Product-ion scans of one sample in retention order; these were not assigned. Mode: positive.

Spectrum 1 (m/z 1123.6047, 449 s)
227.1011 | 246 / 229.1174 | 92 / 245.1105 | 72 / 260.1551 | 60 / 295.1644 | 643 / 296.1650 | 79 / 314.1859 | 175 / 315.1803 | 58 / 342.1879 | 63 / 344.1815 | 791 / 345.1805 | 198 / 392.2146 | 769 / 393.2253 | 229 / 454.2275 | 319 / 455.2322 | 184 / 455.2586 | 219 / 456.2563 | 61 / 472.2429 | 428 / 473.2408 | 73 / 474.2544 | 62 / 486.2654 | 63 / 511.2874 | 300 / 512.2865 | 83 / 513.3017 | 63 / 539.2842 | 1000 / 540.2869 | 418 / 541.2883 | 70 / 583.3234 | 506 / 584.3241 | 228 / 585.3327 | 111 / 599.2149 | 59 / 652.3676 | 964 / 653.3755 | 374 / 654.3822 | 97 / 780.4322 | 420 / 781.4407 | 138

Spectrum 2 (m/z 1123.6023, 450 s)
227.1037 | 112 / 229.1155 | 90 / 244.1290 | 67 / 247.1309 | 71 / 295.1642 | 534 / 296.1655 | 88 / 314.1806 | 123 / 342.1851 | 119 / 344.1810 | 833 / 345.1913 | 161 / 346.1908 | 72 / 392.2195 | 664 / 393.2147 | 60 / 454.2284 | 128 / 455.2290 | 212 / 455.2743 | 128 / 456.2643 | 83 / 472.2388 | 332 / 473.2679 | 120 / 486.2638 | 136 / 500.0848 | 79 / 511.2906 | 298 / 512.2942 | 136 / 539.2888 | 693 / 540.2879 | 352 / 583.3271 | 569 / 584.3282 | 198 / 585.3240 | 163 / 652.3704 | 1000 / 653.3801 | 322 / 662.2087 | 60 / 669.3978 | 75 / 670.4101 | 70 / 780.4287 | 387 / 781.4485 | 88 / 926.5121 | 83

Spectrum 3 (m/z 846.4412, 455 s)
119.0846 | 779 / 120.0903 | 152 / 129.0584 | 37 / 133.0664 | 46 / 133.0844 | 50 / 134.0682 | 32 / 135.0790 | 355 / 147.0649 | 58 / 157.0984 | 39 / 167.0773 | 40 / 189.1137 | 42 / 229.1529 | 97 / 230.1174 | 33 / 245.0753 | 32 / 262.1006 | 34 / 270.1715 | 34 / 274.1131 | 36 / 280.1347 | 41 / 281.1369 | 251 / 282.1363 | 59 / 295.1182 | 34 / 296.0799 | 36 / 312.1544 | 33 / 315.1641 | 46 / 318.1249 | 36 / 332.1402 | 34 / 341.1639 | 38 / 343.1934 | 38 / 383.2258 | 35 / 404.1953 | 43 / 415.2086 | 478 / 416.2096 | 55 / 427.1854 | 36 / 437.1928 | 1000 / 438.1956 | 69 / 843.4238 | 33

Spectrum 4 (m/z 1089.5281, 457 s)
116.0708 | 86 / 140.0659 | 73 / 203.1048 | 81 / 229.1617 | 101 / 230.1632 | 54 / 233.1270 | 206 / 245.1146 | 81 / 261.1228 | 524 / 262.1242 | 57 / 326.1685 | 91 / 327.1753 | 63 / 344.1699 | 81 / 345.1802 | 68 / 373.1669 | 105 / 376.1855 | 1000 / 377.1859 | 219 / 378.1910 | 85 / 383.2307 | 77 / 437.1588 | 76 / 454.1893 | 532 / 455.2019 | 131 / 489.2695 | 163 / 543.2199 | 71 / 555.2570 | 62 / 563.2466 | 60 / 573.2559 | 93 / 583.2626 | 66 / 583.3243 | 68 / 601.2529 | 613 / 602.2543 | 206 / 695.7597 | 52 / 714.3398 | 271 / 715.3519 | 107 / 764.3008 | 69 / 974.4491 | 75 / 1086.8700 | 62

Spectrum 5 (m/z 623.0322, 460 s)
125.9928 | 42 / 206.9680 | 35 / 247.9274 | 35 / 269.9387 | 51 / 287.9492 | 43 / 289.9398 | 104 / 290.9299 | 45 / 311.9434 | 38 / 329.9561 | 50 / 331.9540 | 127 / 333.9521 | 33 / 349.9618 | 34 / 351.9587 | 92 / 352.9373 | 55 / 353.9565 | 53 / 371.9691 | 46 / 391.9752 | 36 / 393.9700 | 244 / 394.9683 | 48 / 395.9586 | 45 / 413.9770 | 175 / 414.9696 | 34 / 415.9725 | 126 / 455.9869 | 190 / 457.9827 | 55 / 475.9935 | 213 / 477.9902 | 447 / 478.9867 | 71 / 494.0003 | 34 / 540.0060 | 1000 / 541.0076 | 116 / 558.0148 | 352 / 623.0325 | 950

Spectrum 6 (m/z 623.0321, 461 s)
248.9784 | 39 / 269.9396 | 50 / 289.9439 | 64 / 290.9252 | 67 / 291.9377 | 42 / 309.9502 | 51 / 331.9528 | 115 / 333.9521 | 53 / 351.9600 | 87 / 352.9439 | 47 / 353.9559 | 43 / 373.9589 | 38 / 393.9697 | 204 / 395.9650 | 52 / 413.9769 | 172 / 415.9744 | 129 / 455.9876 | 221 / 457.9834 | 37 / 475.9924 | 249 / 477.9886 | 418 / 478.9864 | 61 / 540.0048 | 1000 / 541.0153 | 102 / 558.0191 | 293 / 559.0177 | 38 / 623.0302 | 944

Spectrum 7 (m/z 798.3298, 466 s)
136.0864 | 33 / 137.0788 | 46 / 155.0822 | 55 / 187.1195 | 60 / 203.1023 | 76 / 205.1064 | 35 / 211.1431 | 41 / 229.1210 | 36 / 230.1058 | 42 / 243.1317 | 32 / 245.1162 | 51 / 337.2262 | 34 / 350.1989 | 32 / 371.1949 | 33 / 388.1461 | 67 / 411.1847 | 76 / 413.1954 | 54 / 423.1429 | 34 / 459.1859 | 234 / 460.1847 | 49 / 512.2015 | 43 / 528.2205 | 68 / 529.2394 | 33 / 540.1992 | 35 / 556.1972 | 91 / 557.1843 | 33 / 558.2035 | 34 / 574.2126 | 99 / 575.2052 | 69 / 576.2143 | 58 / 583.3271 | 37 / 711.3052 | 82 / 712.3041 | 45 / 754.3345 | 44 / 780.2995 | 35 / 798.3336 | 1000

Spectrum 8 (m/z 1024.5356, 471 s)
209.0904 | 79 / 217.1335 | 64 / 229.1568 | 69 / 231.1085 | 66 / 245.1132 | 382 / 295.1639 | 818 / 296.1709 | 123 / 314.1826 | 94 / 315.1875 | 67 / 342.1796 | 70 / 355.1642 | 241 / 356.1468 | 169 / 360.1917 | 89 / 373.1720 | 241 / 392.2154 | 478 / 393.2224 | 192 / 427.2659 | 127 / 455.2638 | 88 / 472.2863 | 110 / 486.2531 | 89 / 496.2802 | 59 / 511.2910 | 445 / 512.2996 | 76 / 539.2840 | 1000 / 540.2883 | 279 / 541.2941 | 92 / 583.3229 | 472 / 584.3297 | 195 / 652.3693 | 401 / 653.3722 | 191 / 669.4000 | 63 / 722.3755 | 63 / 780.4193 | 159 / 781.4420 | 131 / 828.4420 | 95 / 842.3024 | 101

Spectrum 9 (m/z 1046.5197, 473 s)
155.0819 | 49 / 165.0952 | 41 / 183.1488 | 41 / 197.1305 | 44 / 204.0892 | 37 / 211.1090 | 44 / 212.1617 | 42 / 229.1574 | 40 / 233.1037 | 39 / 245.1172 | 130 / 260.1595 | 39 / 269.0222 | 41 / 274.0913 | 58 / 295.1674 | 52 / 341.2184 | 40 / 342.2500 | 46 / 346.1783 | 39 / 392.2324 | 39 / 438.1308 | 40 / 446.2134 | 40 / 472.2923 | 42 / 513.2944 | 45 / 539.2869 | 42 / 540.2877 | 104 / 553.2509 | 76 / 583.3238 | 84 / 584.3366 | 46 / 652.3602 | 67 / 653.3821 | 99 / 737.2282 | 37 / 781.4147 | 38 / 798.3292 | 52 / 842.2969 | 43 / 843.3018 | 53 / 900.5099 | 43 / 1046.5187 | 1000

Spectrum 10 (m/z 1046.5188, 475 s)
140.0669 | 59 / 176.0680 | 35 / 191.0848 | 39 / 227.1007 | 80 / 229.1526 | 45 / 244.1367 | 37 / 245.1081 | 118 / 287.1432 | 43 / 288.1172 | 42 / 295.1648 | 46 / 342.1839 | 40 / 363.1139 | 47 / 373.1757 | 48 / 374.1718 | 45 / 392.2118 | 150 / 423.1308 | 42 / 455.2606 | 59 / 530.2317 | 74 / 539.2855 | 141 / 540.2822 | 54 / 569.3823 | 41 / 583.3449 | 41 / 584.3179 | 70 / 600.2757 | 36 / 652.3961 | 46 / 653.3773 | 66 / 670.2137 | 38 / 673.2558 | 37 / 685.7558 | 38 / 762.4258 | 39 / 781.4315 | 54 / 782.4391 | 45 / 842.2988 | 46 / 946.5020 | 37 / 1044.4425 | 47 / 1046.5188 | 1000

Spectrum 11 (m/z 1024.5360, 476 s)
148.0613 | 158 / 227.1012 | 46 / 245.1129 | 623 / 246.1202 | 126 / 268.1718 | 43 / 274.0884 | 42 / 295.1650 | 695 / 296.1649 | 141 / 314.1840 | 187 / 342.1794 | 132 / 355.1606 | 249 / 356.1454 | 108 / 373.1718 | 302 / 374.1703 | 58 / 392.2162 | 790 / 393.2187 | 176 / 427.2690 | 52 / 437.2120 | 43 / 455.2626 | 168 / 456.2654 | 72 / 486.2729 | 113 / 511.2925 | 283 / 512.2935 | 159 / 539.2897 | 1000 / 540.2888 | 240 / 583.3203 | 340 / 584.3209 | 120 / 585.3313 | 62 / 624.3667 | 59 / 652.3687 | 643 / 653.3756 | 160 / 654.3733 | 81 / 780.4351 | 136 / 781.4438 | 81 / 827.4316 | 95 / 842.2928 | 42

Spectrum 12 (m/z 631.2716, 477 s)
97.0280 | 42 / 118.0824 | 47 / 130.0489 | 106 / 147.0733 | 57 / 164.9276 | 42 / 166.0801 | 45 / 183.0946 | 190 / 184.0777 | 183 / 185.0732 | 55 / 188.0686 | 78 / 199.1042 | 50 / 217.1285 | 44 / 223.0716 | 58 / 229.0979 | 1000 / 229.1505 | 74 / 230.0980 | 110 / 231.1173 | 99 / 240.0304 | 45 / 241.0833 | 190 / 244.1389 | 49 / 245.1346 | 49 / 255.1464 | 60 / 258.1080 | 240 / 265.1305 | 70 / 277.1123 | 47 / 288.1055 | 62 / 306.0644 | 42 / 308.1460 | 45 / 320.1570 | 45 / 355.0443 | 42 / 357.1691 | 52 / 412.1843 | 44 / 413.1274 | 42 / 427.2043 | 48 / 475.2134 | 43 / 485.2023 | 54

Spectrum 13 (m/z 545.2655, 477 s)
116.0713 | 262 / 134.0371 | 62 / 141.1040 | 68 / 167.0823 | 56 / 173.0617 | 58 / 175.1124 | 62 / 187.1447 | 57 / 188.0725 | 59 / 193.0144 | 635 / 203.1035 | 62 / 211.1018 | 60 / 211.1444 | 101 / 215.1348 | 101 / 229.1499 | 126 / 231.0567 | 61 / 233.1236 | 72 / 261.1272 | 63 / 298.1566 | 94 / 301.1723 | 68 / 302.1741 | 80 / 303.1100 | 78 / 305.1351 | 1000 / 306.1457 | 78 / 323.1486 | 167 / 339.2460 | 55 / 343.1587 | 88 / 376.1938 | 57 / 377.1786 | 67 / 386.1812 | 72 / 451.2275 | 60 / 454.1909 | 159 / 455.1783 | 63 / 502.1627 | 65 / 542.1658 | 58 / 542.2120 | 56

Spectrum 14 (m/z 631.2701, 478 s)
116.0633 | 35 / 120.0837 | 42 / 130.0493 | 62 / 147.0731 | 77 / 156.0777 | 33 / 166.0821 | 40 / 183.0915 | 112 / 184.0776 | 204 / 188.0707 | 48 / 199.0785 | 36 / 201.1242 | 64 / 207.9769 | 34 / 217.1046 | 41 / 229.0972 | 1000 / 229.1545 | 66 / 230.0999 | 165 / 231.1163 | 78 / 240.0967 | 49 / 241.0846 | 88 / 252.1680 | 32 / 258.1063 | 246 / 259.0810 | 33 / 260.1350 | 35 / 263.1339 | 40 / 276.1193 | 36 / 283.1396 | 63 / 284.1522 | 53 / 305.1040 | 39 / 323.0949 | 48 / 325.1367 | 34 / 328.1545 | 61 / 329.1686 | 43 / 356.1674 | 87 / 485.2021 | 47 / 486.2018 | 54 / 508.6789 | 33

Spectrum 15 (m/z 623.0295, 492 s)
125.9910 | 61 / 204.9754 | 45 / 229.1476 | 39 / 247.9339 | 51 / 269.9341 | 40 / 274.9319 | 37 / 287.9464 | 57 / 289.9398 | 62 / 290.9294 | 40 / 291.9396 | 37 / 292.9200 | 41 / 311.9459 | 37 / 331.9550 | 128 / 333.9475 | 76 / 351.9583 | 107 / 353.9596 | 51 / 371.9624 | 35 / 373.9734 | 37 / 391.9741 | 40 / 393.9706 | 233 / 394.9708 | 41 / 395.9656 | 52 / 411.9757 | 42 / 413.9752 | 196 / 415.9730 | 157 / 416.9709 | 35 / 455.9876 | 240 / 457.9838 | 79 / 475.9946 | 252 / 477.9899 | 363 / 478.9936 | 69 / 540.0056 | 1000 / 541.0113 | 125 / 558.0140 | 382 / 559.0166 | 62 / 623.0323 | 946

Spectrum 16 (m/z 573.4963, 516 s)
136.0722 | 64 / 161.0101 | 53 / 170.0650 | 94 / 193.1887 | 59 / 211.1441 | 132 / 213.0852 | 55 / 223.1583 | 106 / 241.0925 | 54 / 252.1005 | 66 / 257.0049 | 58 / 267.1494 | 53 / 270.1280 | 52 / 296.1239 | 62 / 343.0510 | 61 / 344.1909 | 57 / 366.9460 | 56 / 368.1548 | 61 / 573.4962 | 1000

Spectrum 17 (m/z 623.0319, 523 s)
269.9350 | 53 / 289.9418 | 64 / 290.9239 | 63 / 309.9505 | 44 / 311.2902 | 36 / 311.9523 | 36 / 331.9524 | 134 / 333.9478 | 70 / 340.3557 | 50 / 351.9567 | 131 / 371.9732 | 40 / 373.9685 | 51 / 393.9698 | 285 / 394.9730 | 55 / 413.9745 | 83 / 414.9658 | 41 / 415.9713 | 150 / 455.9859 | 233 / 457.9792 | 66 / 475.9943 | 203 / 477.9886 | 351 / 494.0147 | 37 / 540.0056 | 993 / 541.0068 | 167 / 558.0159 | 310 / 623.0300 | 1000

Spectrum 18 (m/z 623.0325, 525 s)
125.9925 | 51 / 167.9993 | 32 / 267.9381 | 35 / 269.9345 | 71 / 287.9476 | 62 / 289.9429 | 77 / 290.9245 | 58 / 311.2942 | 52 / 311.9454 | 49 / 329.9589 | 33 / 331.9544 | 119 / 332.9418 | 33 / 333.9549 | 56 / 349.9694 | 32 / 351.9587 | 136 / 353.9529 | 53 / 371.9644 | 36 / 373.9631 | 84 / 391.9749 | 33 / 393.9683 | 240 / 395.9694 | 39 / 413.9793 | 215 / 415.9723 | 170 / 455.9850 | 190 / 457.9835 | 111 / 475.9959 | 199 / 477.9890 | 292 / 478.9785 | 49 / 494.0044 | 43 / 540.0054 | 1000 / 541.0078 | 88 / 558.0178 | 366 / 559.0266 | 37 / 602.0247 | 36 / 623.0314 | 919

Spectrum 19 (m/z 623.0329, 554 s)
245.9389 | 35 / 247.9311 | 32 / 269.9391 | 35 / 274.9330 | 42 / 289.9460 | 74 / 311.2917 | 83 / 329.9576 | 49 / 331.9547 | 151 / 340.3617 | 39 / 341.3641 | 38 / 349.9681 | 38 / 351.9591 | 65 / 353.9538 | 61 / 373.9707 | 41 / 391.9733 | 38 / 393.9714 | 228 / 395.9670 | 56 / 411.9785 | 38 / 413.9766 | 157 / 414.9688 | 36 / 415.9742 | 108 / 416.9546 | 40 / 455.9876 | 182 / 457.9787 | 48 / 475.9965 | 205 / 477.9915 | 427 / 478.9936 | 37 / 540.0062 | 1000 / 541.0057 | 129 / 558.0173 | 329 / 559.0195 | 40 / 623.0345 | 923

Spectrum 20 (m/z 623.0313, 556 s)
125.9911 | 41 / 204.9718 | 41 / 247.9296 | 49 / 269.9328 | 46 / 274.9339 | 38 / 287.9489 | 58 / 289.9401 | 55 / 290.9311 | 58 / 291.9374 | 44 / 309.9540 | 31 / 311.2950 | 61 / 329.9569 | 71 / 331.9556 | 117 / 340.3566 | 81 / 349.9669 | 35 / 351.9606 | 82 / 353.9582 | 51 / 373.9614 | 45 / 393.9692 | 168 / 394.9710 | 36 / 395.9697 | 38 / 411.9814 | 73 / 413.9781 | 177 / 414.9724 | 38 / 415.9709 | 151 / 455.9878 | 220 / 457.9864 | 85 / 475.9943 | 205 / 477.9880 | 350 / 478.9869 | 36 / 494.0001 | 33 / 540.0078 | 962 / 541.0112 | 138 / 558.0140 | 306 / 559.0162 | 50 / 623.0325 | 1000

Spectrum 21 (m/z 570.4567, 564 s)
117.0885 | 26 / 133.0853 | 1000 / 134.0859 | 56 / 177.1112 | 431 / 178.1154 | 97 / 183.0994 | 24 / 195.1205 | 66 / 219.1239 | 20 / 221.1355 | 84 / 239.1477 | 71 / 247.2061 | 25 / 282.2866 | 20 / 283.1742 | 70 / 283.2608 | 33 / 283.2907 | 33 / 311.3102 | 23 / 327.2050 | 72 / 328.2029 | 20 / 364.1875 | 28 / 371.2299 | 511 / 372.2297 | 122 / 373.2364 | 36 / 570.4644 | 36

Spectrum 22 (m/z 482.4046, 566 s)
120.0820 | 37 / 130.0634 | 42 / 131.0729 | 39 / 133.0857 | 1000 / 134.0914 | 85 / 165.0470 | 40 / 169.0865 | 38 / 177.1101 | 163 / 178.1123 | 67 / 186.0910 | 42 / 195.1210 | 103 / 212.0843 | 44 / 223.0657 | 92 / 225.0431 | 46 / 232.0727 | 37 / 235.1074 | 43 / 239.1464 | 193 / 240.1528 | 38 / 283.1757 | 856 / 284.1697 | 41 / 285.1820 | 58 / 294.1778 | 51 / 295.1674 | 45 / 299.0635 | 61 / 300.0640 | 43 / 302.1889 | 44 / 434.2014 | 66 / 435.2016 | 74 / 444.3541 | 38

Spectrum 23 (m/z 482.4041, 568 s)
133.0856 | 1000 / 134.0864 | 72 / 151.0795 | 24 / 151.0988 | 56 / 177.1133 | 401 / 178.1160 | 42 / 195.1216 | 179 / 196.1259 | 42 / 221.1374 | 79 / 223.0640 | 22 / 225.0423 | 26 / 239.1468 | 300 / 240.1546 | 29 / 283.1745 | 912 / 284.1771 | 122 / 285.1765 | 25 / 299.0597 | 22

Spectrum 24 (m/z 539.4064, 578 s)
223.0650 | 75 / 224.0649 | 61 / 225.0440 | 69 / 227.0497 | 55 / 256.2638 | 1000 / 257.2630 | 183 / 274.2670 | 67 / 281.2935 | 96 / 282.2781 | 338 / 283.2642 | 466 / 284.2940 | 521 / 285.0085 | 110 / 285.2932 | 131 / 286.0063 | 45 / 299.0626 | 132 / 299.3043 | 84 / 300.0628 | 51 / 301.0627 | 38 / 302.3089 | 43 / 311.2922 | 536 / 312.0632 | 34 / 312.2978 | 109 / 324.1292 | 35 / 355.0717 | 51 / 356.0699 | 37 / 357.0728 | 74 / 357.2053 | 42 / 358.2224 | 33 / 371.2165 | 34 / 373.0756 | 36 / 373.1031 | 45 / 374.1484 | 35 / 461.2708 | 41 / 485.3068 | 40 / 537.4010 | 73 / 539.4092 | 512

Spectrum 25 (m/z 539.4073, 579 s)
102.0851 | 25 / 189.0137 | 26 / 192.0950 | 30 / 211.1143 | 31 / 223.0651 | 79 / 225.0430 | 67 / 230.2424 | 34 / 256.2629 | 1000 / 257.2681 | 196 / 258.2712 | 27 / 266.9998 | 34 / 274.2730 | 95 / 281.2928 | 58 / 282.2781 | 373 / 283.2639 | 483 / 284.2917 | 448 / 285.0057 | 79 / 285.2607 | 27 / 285.3003 | 100 / 286.0118 | 52 / 299.0631 | 47 / 299.2988 | 68 / 302.3070 | 27 / 304.0107 | 33 / 311.2947 | 801 / 312.2971 | 101 / 355.0717 | 39 / 356.0675 | 30 / 357.2039 | 32 / 371.0833 | 29 / 371.2159 | 79 / 372.2286 | 27 / 492.3176 | 30 / 495.2688 | 27 / 537.3526 | 40 / 539.4070 | 494

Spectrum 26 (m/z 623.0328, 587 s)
204.9764 | 33 / 245.9377 | 38 / 287.9497 | 45 / 289.9437 | 48 / 290.9257 | 38 / 291.9370 | 51 / 311.2920 | 72 / 329.9548 | 34 / 331.9526 | 84 / 333.9537 | 34 / 340.3575 | 58 / 351.9608 | 56 / 353.9551 | 50 / 371.9669 | 45 / 391.9717 | 33 / 393.9716 | 201 / 395.9698 | 52 / 413.9765 | 124 / 415.9709 | 79 / 416.9740 | 43 / 433.9831 | 34 / 455.9837 | 149 / 457.9856 | 34 / 475.9986 | 139 / 477.9889 | 321 / 478.9847 | 37 / 494.0070 | 33 / 540.0054 | 724 / 541.0000 | 104 / 558.0168 | 233 / 559.0176 | 62 / 620.5425 | 41 / 623.0315 | 1000

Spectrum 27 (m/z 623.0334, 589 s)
267.9443 | 41 / 287.9442 | 50 / 289.9389 | 43 / 290.9263 | 57 / 311.2915 | 56 / 329.9537 | 40 / 331.9538 | 96 / 333.9431 | 63 / 340.3567 | 91 / 349.9640 | 36 / 350.9515 | 37 / 351.9569 | 113 / 354.9439 | 45 / 373.9561 | 59 / 393.9704 | 245 / 394.9671 | 38 / 395.9622 | 47 / 413.9726 | 121 / 414.9687 | 52 / 415.9727 | 144 / 416.9512 | 38 / 455.9852 | 213 / 457.9893 | 52 / 475.9932 | 237 / 477.9896 | 328 / 478.9780 | 60 / 540.0065 | 887 / 541.0132 | 102 / 558.0103 | 308 / 559.0124 | 52 / 602.0267 | 36 / 623.0328 | 1000

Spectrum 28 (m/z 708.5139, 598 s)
157.0887 | 23 / 230.0939 | 21 / 244.1248 | 72 / 357.0659 | 22 / 383.1545 | 39 / 439.2020 | 189 / 439.3871 | 20 / 440.2102 | 42 / 495.2663 | 1000 / 496.2051 | 22 / 496.2705 | 365 / 497.2732 | 46 / 499.1707 | 22 / 551.3279 | 963 / 552.3297 | 514 / 553.3383 | 89 / 554.3401 | 47 / 607.3896 | 821 / 608.3914 | 307 / 609.3931 | 65 / 638.0499 | 22 / 663.3344 | 23 / 663.4496 | 472 / 664.4561 | 279 / 665.4706 | 63 / 705.2671 | 21 / 705.3698 | 39 / 705.4911 | 29 / 706.2598 | 24 / 706.3555 | 27 / 708.5160 | 54

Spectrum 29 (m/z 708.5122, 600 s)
244.1304 | 55 / 383.1443 | 23 / 439.2011 | 165 / 440.2090 | 30 / 495.1751 | 22 / 495.2660 | 882 / 496.2695 | 357 / 497.2758 | 46 / 551.3281 | 1000 / 552.3293 | 383 / 553.3304 | 69 / 607.3910 | 933 / 608.3943 | 354 / 609.3981 | 97 / 663.3550 | 21 / 663.4526 | 550 / 664.4561 | 263 / 665.4604 | 88 / 708.5155 | 21

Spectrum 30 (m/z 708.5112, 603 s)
383.1443 | 34 / 439.2014 | 157 / 440.2071 | 52 / 495.2659 | 958 / 496.2687 | 342 / 497.2735 | 43 / 551.3281 | 1000 / 552.3302 | 360 / 553.3319 | 74 / 607.3897 | 787 / 608.3943 | 360 / 609.3975 | 76 / 663.4518 | 448 / 664.4578 | 207 / 665.4622 | 51

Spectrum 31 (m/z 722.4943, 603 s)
439.2013 | 40 / 495.2639 | 214 / 496.2712 | 89 / 551.3281 | 202 / 552.3325 | 82 / 607.3885 | 172 / 608.3909 | 52 / 663.4546 | 94 / 664.4551 | 31 / 685.4356 | 1000 / 686.4349 | 52

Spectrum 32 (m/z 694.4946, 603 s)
163.0748 | 36 / 201.1161 | 31 / 272.2213 | 30 / 311.2917 | 32 / 327.3318 | 36 / 439.2005 | 182 / 440.2504 | 30 / 495.2647 | 1000 / 496.2642 | 184 / 497.2585 | 33 / 551.3258 | 770 / 552.3349 | 238 / 553.3439 | 65 / 607.3160 | 33 / 607.3954 | 524 / 608.3969 | 265 / 609.3939 | 82 / 663.4507 | 310 / 664.4622 | 273 / 665.4550 | 89 / 666.4507 | 47

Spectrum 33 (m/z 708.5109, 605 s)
383.1414 | 25 / 439.2019 | 200 / 440.2084 | 79 / 495.2650 | 964 / 496.2685 | 296 / 497.2731 | 55 / 551.3277 | 1000 / 552.3325 | 374 / 553.3351 | 99 / 607.3895 | 865 / 608.3947 | 358 / 609.3925 | 83 / 663.4532 | 575 / 664.4551 | 244 / 665.4601 | 52 / 708.5068 | 23

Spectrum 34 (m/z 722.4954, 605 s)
439.2087 | 20 / 495.2649 | 205 / 496.2673 | 59 / 551.3292 | 210 / 552.3322 | 78 / 607.3902 | 154 / 608.3932 | 73 / 663.4527 | 89 / 664.4575 | 44 / 685.4354 | 1000 / 686.4414 | 45

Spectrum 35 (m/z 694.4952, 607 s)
226.2121 | 30 / 299.2050 | 26 / 319.0771 | 35 / 362.1467 | 25 / 383.1417 | 51 / 439.1987 | 194 / 440.2039 | 85 / 495.2651 | 966 / 496.2690 | 288 / 497.2753 | 74 / 551.3262 | 1000 / 552.2621 | 43 / 552.3265 | 318 / 553.3401 | 82 / 607.3870 | 775 / 608.3931 | 261 / 609.3950 | 56 / 633.1735 | 28 / 663.4547 | 442 / 664.4568 | 210 / 665.4645 | 34

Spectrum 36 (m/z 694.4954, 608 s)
147.1251 | 24 / 176.1341 | 21 / 185.1254 | 26 / 191.0267 | 20 / 203.0966 | 21 / 211.0887 | 25 / 216.1212 | 22 / 237.0827 | 25 / 297.2696 | 21 / 336.1114 | 20 / 348.2476 | 20 / 363.1696 | 30 / 381.1369 | 28 / 439.2016 | 163 / 440.2067 | 94 / 449.7897 | 21 / 461.9226 | 24 / 495.1976 | 67 / 495.2626 | 881 / 496.2677 | 255 / 497.2618 | 38 / 506.1792 | 21 / 551.3260 | 1000 / 552.2737 | 29 / 552.3307 | 232 / 553.3339 | 43 / 607.3322 | 74 / 607.3915 | 696 / 608.2830 | 26 / 608.3896 | 263 / 609.3888 | 69 / 610.4078 | 36 / 633.5206 | 30 / 635.1493 | 33 / 663.4530 | 500 / 664.4586 | 204

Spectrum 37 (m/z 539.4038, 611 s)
132.1054 | 96 / 143.1167 | 57 / 189.1603 | 60 / 192.9529 | 58 / 211.1429 | 93 / 221.0858 | 60 / 281.2916 | 206 / 282.2797 | 1000 / 283.2628 | 130 / 283.2792 | 166 / 299.3035 | 83 / 311.2952 | 60 / 317.2036 | 52 / 371.2036 | 54 / 373.2312 | 53 / 416.9777 | 70 / 422.1869 | 60 / 441.7986 | 59 / 537.3287 | 74 / 537.3723 | 51 / 539.4075 | 647

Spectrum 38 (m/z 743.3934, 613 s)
126.0406 | 45 / 145.0701 | 46 / 230.1136 | 39 / 279.1250 | 42 / 345.0057 | 47 / 495.2668 | 99 / 551.3322 | 73 / 552.3373 | 44 / 597.2872 | 59 / 607.3605 | 40 / 607.3951 | 50 / 685.4382 | 1000 / 686.4401 | 418 / 687.4500 | 174

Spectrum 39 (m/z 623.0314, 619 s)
168.0036 | 47 / 186.9665 | 36 / 204.9720 | 42 / 209.1089 | 34 / 269.9313 | 63 / 274.9447 | 37 / 287.9432 | 42 / 289.9461 | 77 / 331.9532 | 156 / 333.9457 | 77 / 336.9601 | 38 / 351.9592 | 92 / 353.9558 | 63 / 373.9643 | 39 / 391.9793 | 37 / 393.9662 | 209 / 395.9612 | 60 / 411.9781 | 43 / 413.9730 | 138 / 415.9792 | 61 / 416.9658 | 68 / 455.9851 | 132 / 456.9864 | 36 / 457.9808 | 87 / 475.9915 | 146 / 477.9891 | 359 / 478.9879 | 84 / 540.0067 | 1000 / 541.0149 | 93 / 558.0141 | 266 / 602.0322 | 39 / 623.0317 | 785

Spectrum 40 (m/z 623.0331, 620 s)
247.9306 | 42 / 269.9354 | 71 / 274.9383 | 36 / 287.9497 | 74 / 289.9419 | 101 / 290.0051 | 41 / 290.9239 | 63 / 291.9315 | 91 / 311.9509 | 37 / 329.9551 | 73 / 331.9515 | 100 / 333.9412 | 64 / 340.3455 | 50 / 349.9656 | 103 / 351.9587 | 63 / 352.0222 | 49 / 353.9520 | 44 / 354.9416 | 52 / 373.9652 | 64 / 393.9662 | 311 / 411.9807 | 39 / 413.9728 | 105 / 415.9675 | 162 / 435.9753 | 51 / 455.9921 | 162 / 457.9812 | 104 / 475.9947 | 158 / 477.9880 | 541 / 540.0073 | 811 / 541.0109 | 132 / 557.9619 | 37 / 558.0146 | 369 / 623.0317 | 1000

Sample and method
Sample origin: Staphylococcus aureus
MS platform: maXis
Sample: method: C18 reversed phase, ESI positive, maXis Q-TOF; strain: JE2; material: culture supernatant XAD16 extract; treatment: monoculture; medium: BHI liquid medium; setting: anaerobic culture
Project: C.acnes and S.aureus BHI coculture Pos XAD
MassIVE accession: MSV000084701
